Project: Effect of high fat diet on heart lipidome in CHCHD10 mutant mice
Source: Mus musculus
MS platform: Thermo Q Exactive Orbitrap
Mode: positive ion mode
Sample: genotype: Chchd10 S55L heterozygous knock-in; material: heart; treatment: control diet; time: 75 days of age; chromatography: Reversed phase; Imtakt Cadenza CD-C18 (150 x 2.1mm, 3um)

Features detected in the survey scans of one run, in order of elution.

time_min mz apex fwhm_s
12.31 788.5424 2.1e6 12
12.31 337.2731 1.7e6 12
12.31 793.4977 1.7e6 12
12.31 771.5158 9.2e5 12
12.31 815.4796 7.6e5 12
12.43 802.5937 8.9e5 12
12.43 594.4483 2.9e5 12
12.45 422.2929 3.3e5 11
12.45 862.5575 2.7e5 10
12.47 360.3227 1.2e6 8
12.49 321.3145 4.5e6 11
12.49 303.3040 8.2e5 11
12.51 282.2784 3.8e5 11
12.51 312.3253 2.9e5 13
12.51 649.6592 2.9e5 10
12.53 419.3147 4.5e5 51
12.53 547.5187 3.2e5 12
12.55 832.5102 4.0e6 12
12.55 854.4921 1.2e6 13
12.55 876.4741 5.0e5 13
12.57 752.5206 3.0e5 21
12.59 512.4666 4.9e5 13
12.69 612.1620 2.7e5 15
12.71 850.5347 4.4e5 17
12.71 858.5263 2.7e5 23
12.73 826.5944 7.3e5 10
12.73 800.5785 4.3e5 11
12.73 905.5135 3.6e5 14
12.73 623.5028 3.5e5 11
12.76 900.5583 5.5e5 11
12.76 786.5992 4.4e5 42
12.80 552.1961 2.6e5 16
12.82 778.5369 6.7e5 14
12.86 828.5522 3.2e6 26
12.88 802.5943 5.9e5 14
12.98 808.5111 6.9e5 16
12.98 612.1621 2.9e5 11
13.00 728.5213 6.8e5 15
13.08 900.5509 8.2e5 12
13.08 838.5579 8.1e5 12
13.08 843.5132 5.5e5 12
13.08 339.2887 2.8e5 12
13.10 869.3714 1.2e6 11
13.10 891.3531 7.8e5 11
13.10 970.4920 6.3e5 11
13.10 907.3271 5.1e5 11
13.10 886.3979 4.6e5 11
13.10 914.4297 4.4e5 11
13.10 956.4763 3.3e5 10
13.16 927.5342 7.3e5 16
13.16 702.5059 4.8e5 13
13.16 949.5159 3.8e5 16
13.21 1169.7142 4.1e5 12
13.23 312.3255 1.4e6 12
13.27 754.5369 1.6e6 17
13.29 1175.7010 3.9e5 14
13.31 1153.7194 7.4e5 11
13.33 717.5532 3.4e5 12
13.39 786.5056 9.3e5 14
13.45 858.5264 4.0e5 15
13.51 769.4977 6.0e5 12
13.51 747.5157 3.3e5 12
13.53 764.5434 4.0e5 25
13.53 311.2574 3.0e5 13
13.55 800.5182 6.3e5 12
13.61 814.5583 4.3e5 12
13.63 452.5180 4.2e5 12
13.65 819.5123 4.2e5 12
13.67 876.5489 3.3e6 12
13.67 884.5405 1.7e6 14
13.67 608.4636 1.7e6 12
13.67 892.5228 7.9e5 11
13.67 803.5372 6.0e5 13
13.69 961.5267 5.4e5 12
13.71 787.5081 4.8e5 14
13.71 907.5252 4.1e5 16
13.75 774.5637 3.4e5 12
13.77 826.5334 2.3e6 24
13.77 623.5019 8.2e5 12
13.77 842.5070 4.9e5 25
13.77 927.4943 3.7e5 12
13.77 771.5148 2.7e5 12
13.79 900.5571 1.3e6 12
13.79 905.5130 9.9e5 12
13.79 788.5420 9.6e5 12
13.79 793.4973 5.6e5 12
13.79 883.5306 5.2e5 12
13.79 326.3409 3.3e5 11
13.81 599.5020 8.8e5 12
13.83 880.5826 1.9e6 13
13.85 836.5196 6.6e5 12
13.87 675.5419 3.2e6 14
13.87 697.5237 5.2e5 16
13.91 678.5052 1.4e6 16
13.93 926.5736 5.9e5 13
13.93 931.5285 3.9e5 12
13.95 649.5175 3.7e5 13
13.99 882.5889 4.2e5 22
13.99 902.4723 3.4e5 13
14.01 817.4943 1.8e6 13
14.01 802.5339 1.4e6 13
14.01 811.4827 9.8e5 11
14.01 755.5187 6.3e5 8
14.01 833.4686 3.3e5 9
14.03 339.2885 3.7e6 13
14.03 773.5307 3.4e6 13
14.03 337.2727 3.4e6 13
14.03 783.5617 5.1e5 12
14.05 590.4800 2.8e5 13
14.05 784.4851 2.6e5 11
14.07 494.5649 2.9e5 13
14.07 874.6504 2.6e5 11
14.11 852.4763 5.0e5 8
14.11 763.5081 4.3e5 13
14.11 801.5822 3.4e5 6
14.11 846.4596 3.0e5 9
14.13 704.5203 3.8e6 29
14.13 726.5010 3.2e5 8
14.15 777.5218 4.0e5 9
14.17 723.5382 4.3e6 12
14.17 739.5138 6.6e5 8
14.17 800.5781 5.4e5 18
14.17 875.6088 2.8e5 5
14.19 972.4990 6.0e5 15
14.19 434.7603 5.1e5 10
14.19 850.2493 5.0e5 12
14.19 988.5265 4.5e5 3
14.19 931.5025 4.4e5 5
14.21 937.5260 5.2e6 15
14.21 910.5061 1.3e6 12
14.21 953.5004 1.2e6 13
14.23 870.5250 3.5e6 14
14.23 920.5368 2.3e6 14
14.23 831.6761 1.3e6 14
14.23 985.6742 1.1e6 14
14.23 850.0414 1.0e6 9
14.23 776.5170 9.9e5 15
14.23 914.5198 9.6e5 14
14.23 841.5542 7.1e5 12
14.23 728.5218 6.2e5 17
14.23 982.5096 5.9e5 6
14.23 769.5514 5.7e5 9
14.23 788.5167 5.4e5 13
14.25 853.0511 3.9e6 9
14.25 842.0579 1.3e6 8
14.25 836.5283 1.3e6 14
14.27 705.5516 9.4e5 14
14.27 704.5679 4.9e5 15
14.29 830.5010 5.9e6 14
14.29 830.6727 2.3e6 15
14.29 856.5091 1.3e6 17
14.29 871.5257 1.3e6 13
14.29 768.5534 1.0e6 14
14.29 874.6039 9.2e5 20
14.29 989.5374 7.4e5 9
14.29 915.5250 7.1e5 12
14.29 862.5411 5.5e5 17
14.29 549.4871 5.3e5 6
14.29 826.5913 5.2e5 15
14.29 912.5111 5.0e5 19
14.29 822.5248 4.9e5 9
14.31 835.5283 3.0e6 16
14.31 950.5217 6.2e5 9
14.31 932.4931 5.2e5 12
14.33 831.6528 2.7e6 8
14.33 388.3411 8.1e5 102
14.33 842.5630 5.1e5 6
14.34 888.6206 1.2e6 12
14.38 736.4901 1.2e6 10
14.38 786.5990 8.6e5 13
14.38 774.5644 6.0e5 13
14.38 760.5800 5.5e5 20
14.38 774.5320 3.0e5 7
14.40 796.5144 4.3e5 12
14.40 919.4670 3.3e5 12
14.42 802.5337 3.3e6 19
14.42 818.5081 1.0e6 15
14.44 897.4847 2.1e6 12
14.44 903.4935 1.9e6 12
14.44 920.4683 3.1e5 6
14.44 1121.9958 2.9e5 7
14.44 313.2728 2.8e5 14
14.44 971.4848 2.7e5 7
14.46 727.5730 3.6e5 14
14.46 623.5008 2.9e5 7
14.48 576.5048 2.9e5 9
14.52 812.5195 4.3e6 13
14.52 738.5055 1.2e6 12
14.54 800.5787 3.4e5 17
14.54 991.4797 3.0e5 15
14.56 923.4992 2.5e6 13
14.56 770.5102 8.5e5 10
14.56 798.5619 4.8e5 12
14.56 823.5470 4.2e5 9
14.56 742.5372 4.2e5 14
14.56 802.5902 4.2e5 9
14.56 997.4968 3.7e5 13
14.56 941.4666 3.3e5 12
14.58 929.5097 2.1e6 15
14.58 840.5728 1.1e6 12
